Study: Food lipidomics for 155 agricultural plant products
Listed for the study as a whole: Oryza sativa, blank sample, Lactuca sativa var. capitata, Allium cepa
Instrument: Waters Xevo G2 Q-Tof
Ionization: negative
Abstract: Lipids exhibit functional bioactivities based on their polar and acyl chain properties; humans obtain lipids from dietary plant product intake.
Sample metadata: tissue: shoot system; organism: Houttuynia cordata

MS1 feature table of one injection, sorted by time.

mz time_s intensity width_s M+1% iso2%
255.823 4 4.8e2 1 - -
324.716 4 1.8e2 1 - -
257.821 5 5.9e2 2 - -
141.867 5 3.3e2 3 - -
136.054 5 3.3e2 2 - -
111.011 5 3.1e2 3 - -
322.717 5 5.0e2 3 - -
100.935 5 2.9e2 3 - -
318.724 6 3.6e2 2 - -
255.826 6 8.3e2 2 - -
107.024 6 2.2e2 2 - -
142.882 6 2.8e2 6 - -
182.837 6 3.3e2 2 - -
121.039 6 2.2e2 4 - -
134.038 7 3.2e2 4 - -
160.839 7 4.4e2 1 - -
199.809 7 3.8e2 1 - -
100.928 7 4.6e2 2 - -
148.053 7 1.8e2 2 - -
303.939 8 3.7e2 4 - -
320.712 8 2.9e2 1 - -
132.865 8 8.8e2 1 - -
255.822 8 6.2e2 3 - -
118.005 8 1.6e2 2 - -
148.049 8 2.3e2 3 - -
322.713 9 3.7e2 1 - -
133.012 9 3.1e2 3 - -
206.975 9 2.3e2 3 - -
320.718 9 4.8e2 4 - -
144.883 9 3.4e2 3 - -
160.842 9 4.3e2 2 - -
164.835 9 2.4e2 4 - -
261.892 10 3.7e2 3 - -
197.811 10 7.5e2 4 - -
115.000 10 2.3e2 2 - -
257.817 10 5.4e2 2 - -
263.890 10 3.3e2 3 - -
199.802 11 8.1e2 3 - -
134.864 11 3.3e2 2 - -
210.948 11 3.8e2 3 - -
187.858 11 2.5e2 2 - -
223.837 11 1.8e2 2 - -
148.054 11 3.1e2 3 - -
199.806 11 2.7e2 2 - -
121.041 11 1.9e2 3 - -
111.012 12 3.2e2 2 - -
106.042 12 2.0e2 2 - -
119.025 12 1.8e2 2 - -
134.870 12 1.6e2 2 - -
206.971 13 4.1e2 2 - -
425.090 15 8.6e2 9 - -
867.214 15 6.1e2 9 - -
709.185 17 7.4e2 8 - -
536.199 22 8.1e2 8 - -
147.032 22 5.4e2 12 - -
102.948 25 6.2e2 2 - -
146.939 25 6.0e2 2 - -
206.974 25 2.1e2 6 - -
178.980 26 4.7e2 6 - -
264.067 26 4.0e2 7 - -
509.178 28 3.0e2 5 - -
441.972 28 2.1e2 5 - -
109.042 28 7.1e2 2 - -
322.710 28 4.4e2 5 - -
705.162 28 3.1e2 6 - -
515.130 29 5.8e2 1 - -
581.127 29 3.2e2 6 - -
707.175 29 2.7e2 2 - -
494.965 29 2.0e2 2 - -
252.064 29 8.0e2 7 - -
464.100 29 6.4e2 2 - -
659.239 29 3.7e2 6 - -
318.724 29 2.0e2 3 - -
407.246 29 4.0e2 7 - -
207.088 30 2.0e2 2 - -
431.242 30 3.2e2 3 - -
177.021 30 1.8e2 3 - -
447.240 30 2.7e2 2 - -
433.070 30 1.5e2 3 - -
314.075 31 4.3e2 4 - -
206.972 31 2.6e2 2 - -
573.955 31 2.9e2 2 - -
406.999 31 1.8e2 3 - -
135.051 31 1.5e2 1 - -
284.065 31 9.1e2 6 - -
115.005 31 7.6e2 2 - -
477.949 31 6.2e2 7 - -
407.240 31 5.9e2 3 - -
433.218 31 2.4e2 3 - -
210.948 31 2.2e2 1 - -
106.041 31 1.8e2 5 - -
256.101 31 6.2e2 3 - -
369.077 31 2.9e2 2 - -
276.070 32 5.7e2 4 - -
510.091 32 3.7e2 1 - -
119.025 32 3.4e2 1 - -
142.885 32 2.4e2 1 - -
336.080 32 4.5e2 3 - -
182.838 32 2.7e2 2 - -
324.717 32 2.6e2 2 - -
322.721 32 8.8e2 1 - -
164.073 32 4.5e2 2 - -
209.153 32 3.1e2 3 - -
494.179 32 2.9e2 3 - -
515.113 32 2.6e2 2 - -
581.117 32 2.0e2 2 - -
207.084 33 3.2e2 2 - -
483.066 33 3.2e2 3 - -
405.227 33 8.2e2 5 24 -
320.717 33 4.2e2 3 - -
337.096 33 3.0e2 2 - -
299.056 33 5.3e2 5 - -
276.064 33 3.1e2 2 - -
391.010 33 2.0e2 2 - -
109.041 34 6.9e2 5 - -
405.232 34 6.1e2 3 - -
253.143 34 3.2e2 2 - -
144.883 34 2.8e2 7 - -
707.190 34 2.0e2 2 - -
177.019 34 2.9e2 3 - -
477.954 34 5.9e2 4 - -
464.103 34 3.8e2 3 - -
173.010 34 3.7e2 5 - -
311.198 34 2.0e2 4 - -
279.912 35 2.0e2 3 - -
158.980 35 4.2e2 2 - -
659.234 35 4.0e2 2 - -
107.025 35 5.2e2 3 - -
111.010 36 8.5e2 11 - -
134.866 36 1.9e2 2 - -
219.847 36 5.2e2 3 - -
115.005 36 3.7e2 3 - -
441.982 36 1.9e2 3 - -
609.153 36 1.7e2 2 - -
336.076 36 4.1e2 5 - -
449.100 37 4.0e2 4 - -
477.959 38 7.6e2 2 - -
322.713 38 7.1e2 2 - -
531.216 38 4.6e2 6 - -
237.076 38 4.2e2 3 - -
178.976 38 1.8e2 4 - -
571.964 38 1.9e2 3 - -
324.702 38 1.5e2 4 - -
221.842 39 3.0e2 7 - -
499.281 39 2.6e2 3 - -
130.042 39 2.5e2 4 - -
336.085 39 3.9e2 3 - -
432.249 39 3.0e2 3 - -
531.227 39 1.9e2 4 - -
115.001 39 4.8e2 2 - -
560.140 39 3.1e2 2 - -
777.260 39 2.5e2 4 - -
515.119 40 2.2e2 3 - -
173.046 40 3.0e2 3 - -
115.004 40 5.4e2 3 - -
158.974 40 3.6e2 6 - -
477.944 40 3.2e2 3 - -
177.910 40 1.8e2 4 - -
645.216 41 7.9e2 2 - -
451.054 41 5.8e2 1 - -
293.177 41 6.8e2 6 - -
179.036 41 5.4e2 1 - -
100.934 41 4.9e2 3 - -
417.223 41 2.6e2 3 - -
119.025 41 2.1e2 2 - -
463.081 42 5.0e2 3 - -
206.081 42 4.8e2 4 - -
354.092 43 4.4e2 15 - -
121.040 43 2.3e2 6 - -
142.878 43 5.7e2 4 - -
137.007 43 2.0e2 2 - -
437.282 43 4.8e2 4 - -
312.184 43 3.0e2 6 - -
187.857 44 1.6e2 5 - -
571.964 45 2.4e2 4 - -
210.945 45 1.7e2 5 - -
197.810 45 3.1e2 3 - -
195.809 45 2.1e2 2 - -
475.161 45 1.9e2 3 - -
592.092 45 1.6e2 6 - -
158.979 46 4.0e2 9 - -
593.097 46 3.2e2 5 - -
134.865 46 2.9e2 10 - -
199.806 46 1.7e2 4 - -
479.952 46 3.1e2 3 - -
448.241 47 6.2e2 3 - -
448.103 47 3.7e2 6 - -
558.118 47 3.2e2 3 - -
146.879 47 2.3e2 5 - -
106.042 47 1.7e2 5 - -
540.289 47 2.8e2 3 - -
142.884 47 1.8e2 6 - -
493.320 48 2.9e2 3 - -
173.011 48 1.9e2 3 - -
107.024 48 1.8e2 12 - -
494.237 48 6.1e2 7 - -
322.715 48 4.9e2 7 - -
182.840 49 2.3e2 10 - -
478.292 49 8.3e2 9 - -
645.218 49 6.6e2 6 - -
419.283 50 8.3e2 7 - -
100.935 50 3.0e2 4 - -
132.871 50 1.7e2 2 - -
219.845 51 6.0e2 4 - -
144.884 51 2.7e2 7 - -
115.001 51 3.6e2 5 - -
119.024 51 2.9e2 5 - -
594.088 51 2.9e2 10 - -
221.900 51 2.3e2 5 - -
495.242 51 2.1e2 10 - -
221.839 53 6.8e2 4 - -
226.153 53 5.5e2 7 - -
206.971 53 2.0e2 8 - -
351.019 53 1.8e2 4 - -
191.055 54 5.7e2 9 - -
320.715 54 5.0e2 7 - -
463.091 54 4.8e2 7 - -
556.107 54 4.6e2 4 - -
255.827 54 3.4e2 4 - -
354.084 55 3.9e2 6 - -
142.880 55 3.4e2 2 - -
418.267 56 5.4e2 3 - -
197.809 56 5.1e2 3 - -
324.714 56 2.3e2 3 - -
115.005 57 6.8e2 2 - -
420.290 57 3.4e2 2 - -
162.839 57 3.2e2 7 - -
109.040 57 5.9e2 12 - -
265.147 57 4.7e2 2 - -
100.932 57 4.0e2 8 - -
461.284 57 2.6e2 2 - -
111.007 57 7.0e2 4 - -
322.712 58 4.0e2 6 - -
195.808 58 3.6e2 3 - -
160.845 58 2.1e2 3 - -
158.975 58 3.8e2 3 - -
294.206 58 3.3e2 2 - -
142.882 58 2.8e2 3 - -
351.072 59 2.5e2 3 - -
134.035 59 2.7e2 1 - -
199.809 59 2.4e2 5 - -
419.276 59 3.5e2 2 - -
134.866 59 2.4e2 5 - -
118.006 59 1.7e2 2 - -
297.150 59 7.2e2 2 - -
221.902 59 1.9e2 3 - -
215.163 60 5.6e2 5 - -
257.822 60 3.9e2 5 - -
160.844 60 3.0e2 2 - -
226.151 60 3.0e2 3 - -
571.971 60 2.7e2 1 - -
256.957 60 2.3e2 3 - -
121.043 60 2.2e2 2 - -
463.085 60 4.0e2 5 - -
146.938 60 3.4e2 2 - -
144.056 60 1.9e2 2 - -
461.939 60 1.6e2 2 - -
132.868 60 1.5e2 2 - -
335.078 60 4.6e2 3 - -
433.254 61 5.8e2 3 - -
462.298 61 3.5e2 3 - -
121.038 61 2.8e2 2 - -
418.258 61 4.4e2 2 - -
115.003 61 3.8e2 4 - -
107.025 61 2.3e2 2 - -
106.042 61 2.1e2 3 - -
477.955 61 2.0e2 5 - -
221.909 61 2.0e2 1 - -
418.273 61 3.6e2 2 - -
475.300 61 2.2e2 2 - -
299.865 61 2.0e2 3 - -
463.100 62 2.8e2 3 - -
261.894 62 1.6e2 2 - -
191.057 62 3.6e2 2 - -
123.056 62 1.8e2 2 - -
221.840 62 6.7e2 2 - -
417.265 62 6.7e2 3 - -
111.007 62 6.5e2 2 - -
158.972 62 3.2e2 1 - -
177.916 62 2.9e2 2 - -
238.086 62 1.9e2 4 - -
461.294 63 6.9e2 3 - -
239.164 63 5.6e2 2 - -
257.816 63 4.4e2 3 - -
462.287 63 2.9e2 2 - -
354.093 63 2.2e2 3 - -
322.714 63 6.8e2 2 - -
206.081 63 4.2e2 2 - -
279.912 63 2.1e2 2 - -
255.823 63 3.9e2 5 - -
148.046 63 3.3e2 2 - -
324.713 63 2.4e2 2 - -
192.025 64 2.9e2 1 - -
107.021 64 1.9e2 3 - -
336.082 64 1.5e2 1 - -
221.843 64 4.0e2 2 - -
121.036 64 1.6e2 2 - -
320.713 64 6.5e2 2 - -
221.903 64 3.6e2 2 - -
448.099 64 3.1e2 1 - -
100.934 64 6.8e2 3 - -
433.260 64 4.5e2 2 - -
463.089 64 3.3e2 2 - -
107.027 65 6.4e2 2 - -
144.880 65 4.7e2 3 - -
178.978 65 1.9e2 4 - -
142.882 65 2.3e2 3 - -
115.005 65 1.9e2 2 - -
335.079 65 6.5e2 3 - -
111.008 65 6.2e2 5 - -
318.714 65 2.8e2 1 - -
148.049 65 2.3e2 1 - -
449.257 65 1.8e2 2 - -
191.057 65 3.7e2 3 - -
173.010 65 1.8e2 2 - -
197.807 66 5.7e2 6 - -
155.951 66 1.6e2 2 - -
417.246 66 3.9e2 2 - -
475.300 66 4.2e2 2 - -
177.910 66 2.6e2 1 - -
106.041 66 1.9e2 2 - -
416.247 67 7.5e2 2 - -
239.168 67 5.3e2 1 - -
320.715 67 6.9e2 2 - -
121.039 67 2.1e2 2 - -
351.065 68 1.8e2 2 - -
134.037 68 2.6e2 3 - -
259.815 69 2.8e2 2 - -
449.245 69 2.3e2 1 - -
187.864 69 1.9e2 2 - -
221.904 69 1.9e2 2 - -
461.288 69 3.2e2 1 - -
225.148 69 3.0e2 1 - -
324.712 69 3.0e2 5 - -
447.097 70 9.0e2 4 - -
162.840 70 4.1e2 4 - -
206.972 70 1.7e2 2 - -
122.037 70 7.7e2 2 - -
335.076 70 7.5e2 7 - -
255.816 70 4.2e2 2 - -
162.835 70 2.4e2 3 - -
189.859 70 1.7e2 4 - -
279.907 71 5.2e2 1 - -
111.010 71 5.0e2 2 - -
160.844 71 2.8e2 5 - -
136.050 71 2.7e2 3 - -
191.053 71 4.5e2 5 - -
173.043 71 3.8e2 1 - -
115.003 71 4.5e2 6 - -
195.815 71 5.8e2 3 - -
432.245 71 3.5e2 3 - -
121.042 71 2.0e2 3 - -
351.073 72 5.6e2 5 - -
100.933 72 7.0e2 7 - -
199.803 72 3.7e2 4 - -
182.833 72 2.8e2 3 - -
311.175 72 4.4e2 2 - -
255.822 72 4.4e2 3 - -
132.868 72 1.9e2 6 - -
341.046 73 1.9e2 1 - -
353.084 73 7.8e2 4 - -
430.634 73 2.0e2 1 - -
134.866 73 3.2e2 1 - -
318.719 73 2.0e2 4 - -
463.092 73 3.2e2 5 - -
145.049 73 1.8e2 3 - -
221.839 74 8.6e2 2 - -
197.810 74 5.5e2 2 - -
257.818 74 6.5e2 1 - -
199.803 74 3.5e2 2 - -
100.931 74 3.6e2 3 - -
141.868 74 2.2e2 2 - -
133.015 75 5.6e2 1 - -
158.974 75 2.7e2 5 - -
463.080 75 2.3e2 3 - -
191.058 75 4.2e2 3 - -
871.488 75 2.0e2 3 - -
162.838 76 3.7e2 1 - -
160.843 76 2.2e2 3 - -
111.007 76 7.2e2 3 - -
335.080 76 4.7e2 8 - -
351.066 76 2.2e2 3 - -
320.715 77 5.2e2 9 - -
109.040 77 7.5e2 2 - -
322.714 77 5.8e2 4 - -
160.839 77 3.0e2 3 - -
259.815 77 2.2e2 1 - -
158.980 77 2.9e2 3 - -
312.171 77 2.6e2 2 - -
137.006 77 1.8e2 2 - -
100.931 78 6.6e2 2 - -
195.812 78 5.3e2 3 - -
324.711 78 3.2e2 6 - -
210.952 78 4.0e2 2 - -
447.092 79 6.1e2 2 - -
121.037 79 2.6e2 3 - -
118.926 79 1.8e2 2 - -
257.820 79 5.2e2 4 - -
115.009 79 1.7e2 3 - -
463.089 79 2.4e2 3 - -
